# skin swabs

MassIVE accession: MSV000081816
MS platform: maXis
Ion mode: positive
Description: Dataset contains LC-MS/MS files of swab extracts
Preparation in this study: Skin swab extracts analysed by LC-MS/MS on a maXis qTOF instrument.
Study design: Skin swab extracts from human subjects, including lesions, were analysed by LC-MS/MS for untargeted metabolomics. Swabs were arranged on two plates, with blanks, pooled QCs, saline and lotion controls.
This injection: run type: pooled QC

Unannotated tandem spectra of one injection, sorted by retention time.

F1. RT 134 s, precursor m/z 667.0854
# m/z intensità
127.073 82
130.071 72
143.065 97
157.097 76
159.112 60
167.075 130
251.112 89
270.000 77
350.155 72
353.145 113
373.169 60
393.984 69
403.234 60
415.968 98
540.015 90
558.014 81
574.595 103
621.839 89
622.031 999
623.025 62
637.380 84
649.012 92

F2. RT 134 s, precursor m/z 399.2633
# m/z intensità
86.094 233
133.086 155
160.094 419
184.092 125
188.087 137
204.126 215
248.152 293
249.152 246
256.140 137
256.835 96
264.183 108
292.176 92
294.184 130
326.185 125
336.196 432
337.204 105
339.110 90
354.208 999
355.213 253
356.216 181
359.014 177
377.014 251

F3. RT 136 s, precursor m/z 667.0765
# m/z intensità
83.048 104
127.074 70
131.084 85
133.060 82
175.112 94
177.095 96
179.105 77
185.130 74
186.122 87
193.122 95
211.147 79
213.121 74
219.133 117
243.154 85
245.158 78
273.164 80
274.146 81
289.172 77
331.950 89
377.228 75
622.033 999
623.030 176

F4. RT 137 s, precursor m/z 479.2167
# m/z intensità
95.052 607
97.061 383
100.087 383
107.049 642
117.071 659
123.081 620
131.092 370
133.099 538
145.108 375
147.079 555
166.100 422
203.102 650
206.119 396
217.128 388
219.144 418
255.159 375
264.138 482
315.180 999
353.191 469
394.227 392
431.930 474
461.357 474

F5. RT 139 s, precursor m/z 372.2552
# m/z intensità
86.100 39
89.060 56
133.068 28
133.085 75
134.108 9
177.107 107
218.092 32
283.179 20
298.875 12
309.193 31
326.232 20
327.201 663
328.202 87
329.213 31
330.165 18
372.258 999

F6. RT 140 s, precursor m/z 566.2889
# m/z intensità
93.067 948
95.050 453
97.062 475
123.077 440
125.060 642
131.083 633
143.071 437
147.092 459
163.109 514
169.098 999
185.131 569
229.113 575
237.147 469
239.122 466
263.159 437
277.163 482
305.208 549
307.187 421
317.175 447
347.725 822
564.523 427
566.281 630

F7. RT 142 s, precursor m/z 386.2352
# m/z intensità
119.067 10
133.083 42
163.079 52
185.150 43
195.118 29
218.142 33
219.132 56
223.092 28
231.119 40
235.115 71
295.166 26
304.353 33
341.135 72
341.177 420
342.660 15
343.321 41
344.924 9
346.169 45
350.219 44
383.170 36
386.236 999

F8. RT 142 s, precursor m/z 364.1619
# m/z intensità
165.052 150
170.076 157
185.127 128
233.068 119
299.188 60
303.115 129
305.158 487
358.676 100
359.892 36
362.184 126
364.166 999

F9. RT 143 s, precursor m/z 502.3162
# m/z intensità
114.093 42
125.056 124
143.073 65
147.057 44
151.073 43
177.081 44
214.093 56
264.099 82
264.182 88
330.692 72
352.225 157
384.134 41
397.168 41
418.753 54
419.211 44
419.736 57
421.238 43
452.771 92
454.288 51
457.268 47
469.214 52
502.320 999

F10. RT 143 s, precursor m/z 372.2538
# m/z intensità
88.076 178
101.066 123
102.051 165
103.040 573
103.075 232
129.054 86
137.057 169
144.073 71
147.064 255
148.066 155
251.148 130
262.092 105
279.143 270
284.162 123
296.024 148
297.146 86
309.154 290
327.199 153
353.245 272
354.199 163
355.157 999
372.252 318

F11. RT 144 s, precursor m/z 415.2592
# m/z intensità
114.088 86
116.073 151
125.065 97
129.102 64
160.092 62
161.100 94
189.123 70
204.123 260
220.155 64
228.123 64
248.147 205
292.131 69
292.185 123
293.178 92
337.206 83
363.156 61
368.147 75
370.271 63
380.225 291
398.238 999
399.235 273
400.247 164

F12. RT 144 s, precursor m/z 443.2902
# m/z intensità
175.036 56
176.128 57
190.110 59
204.125 248
248.149 151
281.130 62
292.164 85
293.183 61
329.192 78
370.235 70
380.203 55
380.236 82
394.701 70
397.203 52
398.236 999
399.245 135
400.243 110
401.256 60
402.023 71
415.742 58
419.679 95
421.908 57

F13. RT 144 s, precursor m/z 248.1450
# m/z intensità
95.051 18
131.973 44
170.121 146
188.126 999
189.132 162
196.838 18
196.952 38
204.128 53
206.137 53
230.119 27
230.142 42
231.156 65

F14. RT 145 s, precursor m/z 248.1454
# m/z intensità
118.078 18
166.086 70
170.116 54
188.126 999
188.862 23
189.116 162
202.867 50
204.128 60
207.040 89
230.144 70

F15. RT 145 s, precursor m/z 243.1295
# m/z intensità
84.043 132
86.097 731
129.062 80
131.001 161
132.102 999
133.108 122
141.068 192
173.018 129
197.128 719
197.168 103
198.129 222
225.136 122

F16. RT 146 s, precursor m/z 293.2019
# m/z intensità
148.072 104
173.131 115
188.127 306
235.009 90
248.145 999
248.294 22
249.152 73
250.974 96
252.274 16
275.253 123

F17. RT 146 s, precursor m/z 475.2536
# m/z intensità
204.023 99
215.135 86
228.120 232
257.095 102
267.108 57
270.133 999
271.115 84
333.839 76
349.188 109
377.220 69
382.893 80
411.242 87
428.244 266
428.286 76
430.235 100
431.200 56
431.954 30
449.995 139
473.277 127

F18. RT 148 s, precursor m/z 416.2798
# m/z intensità
89.062 32
118.096 14
133.083 106
172.116 13
177.113 61
200.148 14
265.166 23
282.994 12
283.163 11
327.205 15
328.195 11
345.843 10
353.223 11
370.235 10
371.227 428
372.228 80
373.224 17
380.016 10
396.247 10
398.233 15
414.160 12
416.285 999

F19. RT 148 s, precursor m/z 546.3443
# m/z intensità
158.110 47
211.145 31
220.159 38
241.133 37
253.165 47
264.186 45
265.177 42
297.203 44
308.201 31
309.199 35
383.205 36
396.281 47
401.118 29
442.275 45
448.102 30
472.745 34
481.926 33
485.484 44
507.861 41
509.224 33
544.344 37
546.347 999

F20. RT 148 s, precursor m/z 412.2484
# m/z intensità
105.019 100
112.076 132
125.022 104
130.088 374
174.114 503
176.126 204
218.138 775
219.142 336
234.142 120
262.163 999
263.186 162
264.161 106
296.035 142
306.189 821
307.172 134
307.199 202
350.215 525
370.253 186
394.239 160
395.130 116
398.235 126
412.254 498

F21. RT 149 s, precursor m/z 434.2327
# m/z intensità
217.100 33
228.120 224
237.132 30
261.039 34
283.922 28
298.055 43
311.162 35
312.173 36
328.171 29
374.169 30
397.159 10
415.220 28
415.264 18
417.158 32
431.258 45
431.694 67
434.235 999

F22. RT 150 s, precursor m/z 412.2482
# m/z intensità
137.071 331
191.085 280
206.142 191
218.110 179
218.135 501
228.118 471
245.018 257
248.152 158
262.162 719
289.160 161
295.190 101
296.026 143
296.059 274
306.210 373
308.879 197
313.200 468
317.329 152
330.185 257
341.231 182
350.214 143
394.168 149
398.239 999

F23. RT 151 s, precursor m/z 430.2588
# m/z intensità
89.057 55
103.034 93
124.037 53
180.077 101
207.123 96
211.118 76
211.152 76
219.128 94
228.128 168
243.128 82
284.110 76
305.170 69
312.166 87
316.800 54
340.212 55
354.222 57
372.207 68
385.205 389
386.209 56
410.181 96
412.217 80
430.262 999

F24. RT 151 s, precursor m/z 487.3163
# m/z intensità
116.068 131
154.989 50
179.090 59
195.120 54
204.121 595
221.156 81
244.082 58
248.147 447
249.143 54
292.173 254
293.064 57
309.033 53
311.016 67
336.201 107
380.225 162
414.257 86
414.285 55
424.262 72
442.262 999
443.270 330
444.274 93
472.270 133

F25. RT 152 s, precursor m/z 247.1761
# m/z intensità
150.043 104
188.107 999
190.098 133
193.085 84
204.125 51
206.963 134
247.178 585

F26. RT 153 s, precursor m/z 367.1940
# m/z intensità
116.068 182
118.093 221
175.116 999
176.115 237
201.121 239
276.022 226
309.254 47
309.935 104
365.230 75

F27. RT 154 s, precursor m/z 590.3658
# m/z intensità
102.062 37
165.088 53
175.107 39
177.088 51
209.044 34
210.110 37
264.195 38
309.212 69
320.147 38
344.162 41
353.253 40
388.728 46
396.259 43
429.208 46
437.238 40
440.294 47
484.322 37
503.257 37
513.270 34
522.877 34
550.521 50
590.373 999

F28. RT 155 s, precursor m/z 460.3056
# m/z intensità
87.045 18
89.055 11
133.085 65
174.115 20
177.111 44
210.108 9
220.151 10
263.079 14
265.153 11
266.038 10
270.025 10
283.169 12
309.191 9
327.199 11
394.096 12
412.232 9
415.253 295
415.322 13
416.255 86
417.254 15
442.261 11
460.310 999

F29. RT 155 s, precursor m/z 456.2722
# m/z intensità
174.111 206
195.922 88
218.137 391
218.192 134
219.133 100
220.151 105
262.166 999
264.171 88
306.194 658
307.189 138
350.214 253
350.275 106
353.225 94
355.679 110
377.268 92
387.130 113
392.257 126
395.894 90
438.267 198
439.258 123
442.268 90
456.277 410

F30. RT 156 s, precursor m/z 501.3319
# m/z intensità
134.088 177
160.095 516
161.057 122
174.118 157
200.101 127
202.122 151
218.146 240
219.147 160
262.162 332
263.162 129
306.189 545
308.212 186
322.113 238
350.221 378
374.216 142
380.247 182
453.193 147
456.286 999
457.279 398
458.289 186
477.251 147
486.289 295

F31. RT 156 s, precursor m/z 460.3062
# m/z intensità
89.061 29
117.095 12
133.084 64
133.126 15
135.103 15
177.112 31
199.130 11
283.167 15
284.002 10
327.210 22
339.197 11
358.041 10
397.243 10
414.271 19
415.252 194
415.311 12
416.252 43
440.142 12
442.261 189
443.263 23
444.252 12
460.309 999

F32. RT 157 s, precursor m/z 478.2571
# m/z intensità
167.079 75
215.084 485
220.144 374
226.109 255
282.066 405
363.121 325
407.231 315
413.902 190
424.951 145
428.015 335
475.290 999
475.336 145
476.290 265

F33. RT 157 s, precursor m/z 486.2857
# m/z intensità
114.089 53
176.126 65
204.126 398
220.155 118
248.147 317
278.115 80
292.181 254
293.176 81
294.185 72
308.198 53
336.199 200
337.208 51
371.237 86
380.229 136
382.223 50
384.200 44
412.723 65
442.261 178
443.272 90
459.298 71
470.258 62
486.287 999

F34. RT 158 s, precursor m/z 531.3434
# m/z intensità
116.072 89
134.090 64
146.086 57
148.117 59
204.126 87
220.156 64
234.133 92
248.148 288
267.100 47
292.174 189
323.186 50
330.163 62
336.200 155
366.209 57
486.291 999
486.514 63
487.296 359
488.301 59
502.121 62
516.302 127
517.308 58
528.256 48

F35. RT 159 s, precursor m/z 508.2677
# m/z intensità
171.108 149
183.134 231
218.001 249
221.134 273
259.139 182
271.143 273
296.039 167
300.027 106
367.073 425
376.116 231
402.228 146
407.705 182
413.982 291
455.247 140
461.975 234
470.015 234
471.180 167
488.217 273
488.300 331
492.141 203
506.209 158
508.267 999

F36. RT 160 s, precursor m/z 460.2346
# m/z intensità
103.038 132
103.073 160
133.084 146
147.063 133
159.119 138
175.088 132
191.092 535
228.116 94
231.172 109
251.147 98
261.953 98
279.139 155
296.038 114
338.048 95
372.147 106
397.197 122
410.088 160
440.268 109
443.213 611
444.219 249
458.247 209
460.241 999

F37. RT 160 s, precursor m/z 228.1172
# m/z intensità
145.931 85
181.118 94
182.091 66
186.954 114
200.124 93
210.115 94
228.118 999

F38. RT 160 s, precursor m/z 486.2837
# m/z intensità
103.077 988
133.082 510
201.123 680
207.137 999
235.111 776
260.104 733
295.134 712
296.038 542
314.969 659
330.189 627
396.794 765
398.218 500
406.148 701
420.927 712
421.208 542
429.132 414
429.175 617
443.256 468
447.091 691
458.283 872
483.253 946
486.284 595

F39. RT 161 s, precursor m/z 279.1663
# m/z intensità
86.097 249
98.983 208
120.080 728
120.099 302
158.115 246
190.076 72
238.937 130
277.176 232
279.169 999

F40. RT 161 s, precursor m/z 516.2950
# m/z intensità
174.112 617
175.114 107
177.112 100
218.141 901
219.141 116
228.121 167
262.168 133
271.178 106
274.224 120
350.228 167
351.218 108
394.243 419
395.243 252
396.236 111
438.264 203
458.299 119
482.297 286
483.664 113
495.249 137
499.289 190
500.307 999
501.312 323

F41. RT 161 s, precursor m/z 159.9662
# m/z intensità
141.958 999

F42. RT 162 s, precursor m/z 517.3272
# m/z intensità
120.077 120
137.076 129
174.113 104
200.138 97
202.106 151
218.139 420
231.019 94
262.130 145
262.163 806
263.166 109
288.904 120
306.188 800
307.197 133
350.216 534
352.215 127
378.021 96
394.237 263
458.298 207
464.251 109
500.317 999
501.310 365
507.761 120

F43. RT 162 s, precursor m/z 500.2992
# m/z intensità
89.063 116
133.084 166
218.139 147
228.127 189
251.031 148
262.162 569
264.185 107
279.117 120
306.190 999
308.215 135
350.216 240
384.242 106
394.241 177
409.210 97
438.272 126
457.281 107
458.315 120
459.305 209
486.288 318
497.239 220
498.249 111
500.297 327

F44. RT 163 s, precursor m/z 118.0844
# m/z intensità
118.056 124
118.085 999
118.121 99

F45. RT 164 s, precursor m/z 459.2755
# m/z intensità
86.107 139
89.063 387
120.081 90
133.086 353
177.109 93
178.113 81
217.109 119
219.099 94
221.140 80
232.124 82
256.176 111
265.156 105
312.180 95
371.231 194
404.173 123
415.251 194
415.969 110
421.197 87
423.225 75
426.025 81
443.252 84
459.280 999

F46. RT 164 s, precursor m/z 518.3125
# m/z intensità
103.040 47
129.051 44
133.087 54
177.104 39
191.092 35
294.124 43
306.186 31
307.192 50
309.196 48
331.166 57
350.207 40
362.973 37
371.229 28
440.225 37
455.250 46
471.236 41
473.256 170
482.161 29
499.238 44
500.318 31
515.234 52
518.315 999

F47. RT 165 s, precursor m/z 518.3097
# m/z intensità
86.057 61
111.040 67
133.085 50
134.090 72
207.121 50
218.864 69
221.133 70
235.126 72
240.155 50
241.070 57
267.150 76
287.118 57
306.193 55
332.856 80
339.946 48
437.958 48
440.988 57
449.147 60
458.304 57
466.273 66
473.254 146
518.315 999

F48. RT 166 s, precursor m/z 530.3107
# m/z intensità
93.044 672
155.077 364
183.094 396
185.123 471
207.105 352
245.053 672
254.247 346
313.199 540
354.127 402
364.230 578
454.107 490
456.479 364
474.140 565
487.261 521
493.258 540
501.055 716
511.256 427
516.295 358
524.942 434
527.945 371
528.187 364
530.310 999

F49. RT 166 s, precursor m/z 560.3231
# m/z intensità
167.085 136
174.112 350
177.090 129
218.145 299
228.137 163
244.085 140
244.129 126
262.168 549
306.184 182
350.215 154
394.254 136
395.238 163
438.262 270
439.273 234
450.018 185
482.299 242
543.292 209
544.331 999
545.327 402
546.337 147
548.752 129
560.330 562

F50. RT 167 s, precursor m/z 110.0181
# m/z intensità
87.001 999
90.006 523
99.011 422
110.018 572

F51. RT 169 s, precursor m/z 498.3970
# m/z intensità
164.922 139
186.017 126
222.071 144
226.185 184
248.167 176
290.085 125
333.131 112
338.016 107
355.955 105
380.024 112
392.915 109
421.921 104
435.340 237
436.347 98
437.343 100
453.345 999
454.138 107
454.335 351
462.231 126
466.273 116
470.232 102
473.801 107

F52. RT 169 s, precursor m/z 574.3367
# m/z intensità
133.083 124
174.113 149
205.105 128
215.138 133
248.146 349
256.141 187
264.174 268
265.186 194
292.171 361
336.201 239
341.183 143
350.237 200
352.234 178
355.221 164
380.229 529
403.658 169
424.260 380
425.257 199
520.954 150
530.323 223
546.351 232
574.335 999

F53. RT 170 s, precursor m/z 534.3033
# m/z intensità
89.058 51
103.039 181
131.072 45
133.090 73
177.107 60
191.095 44
210.939 36
219.157 40
224.934 45
227.072 34
235.116 40
240.129 35
259.137 36
265.166 53
277.066 34
281.141 35
346.202 34
390.710 40
517.285 657
518.291 110
527.649 67
534.311 999

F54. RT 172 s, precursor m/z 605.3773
# m/z intensità
81.036 37
105.055 32
218.136 137
219.139 43
262.164 231
288.265 37
306.188 328
350.214 367
351.221 108
392.244 33
394.242 190
395.241 33
438.275 170
439.272 72
482.305 73
484.301 38
571.380 36
586.364 32
587.334 141
588.359 999
589.357 321
603.115 34

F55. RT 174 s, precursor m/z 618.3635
# m/z intensità
133.102 381
139.000 299
165.070 287
199.130 295
204.117 291
227.930 358
228.918 435
229.920 606
248.147 350
269.942 346
292.178 540
293.165 307
293.184 342
309.950 315
318.797 412
336.200 999
353.237 463
380.223 707
424.253 630
472.275 291
477.978 319
590.375 606

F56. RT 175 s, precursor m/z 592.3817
# m/z intensità
162.020 576
187.036 459
190.140 445
214.008 518
221.125 912
225.130 416
229.069 525
287.049 452
293.174 416
309.185 401
337.939 729
353.008 416
359.194 525
380.218 707
384.200 518
398.124 613
499.325 459
544.538 554
547.327 999
548.369 387
551.652 780
564.754 518

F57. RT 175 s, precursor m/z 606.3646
# m/z intensità
148.122 895
177.112 697
191.105 666
206.153 905
222.884 645
229.118 593
262.159 604
287.114 437
300.847 729
302.035 510
307.202 562
307.292 167
349.173 655
420.952 729
552.287 468
572.260 999
578.723 187
593.222 624
603.313 874
604.344 531

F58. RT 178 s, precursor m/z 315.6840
# m/z intensità
89.063 490
144.077 641
177.113 726
210.115 886
217.107 858
221.138 999
240.116 801
252.844 396
263.756 207
275.126 688
277.097 650
293.339 113
307.161 735

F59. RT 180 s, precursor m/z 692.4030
# m/z intensità
130.082 185
218.134 237
262.163 511
306.189 180
350.192 215
350.218 421
351.220 173
388.031 163
394.248 644
395.251 147
396.272 165
438.267 598
482.295 568
526.326 230
650.520 149
669.128 161
675.382 313
676.410 999
677.415 661
678.418 171
690.372 156
692.406 583

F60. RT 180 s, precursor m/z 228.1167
# m/z intensità
145.932 100
182.023 215
184.088 168
186.987 293
209.187 115
210.016 178
211.054 57
212.199 45
228.118 999
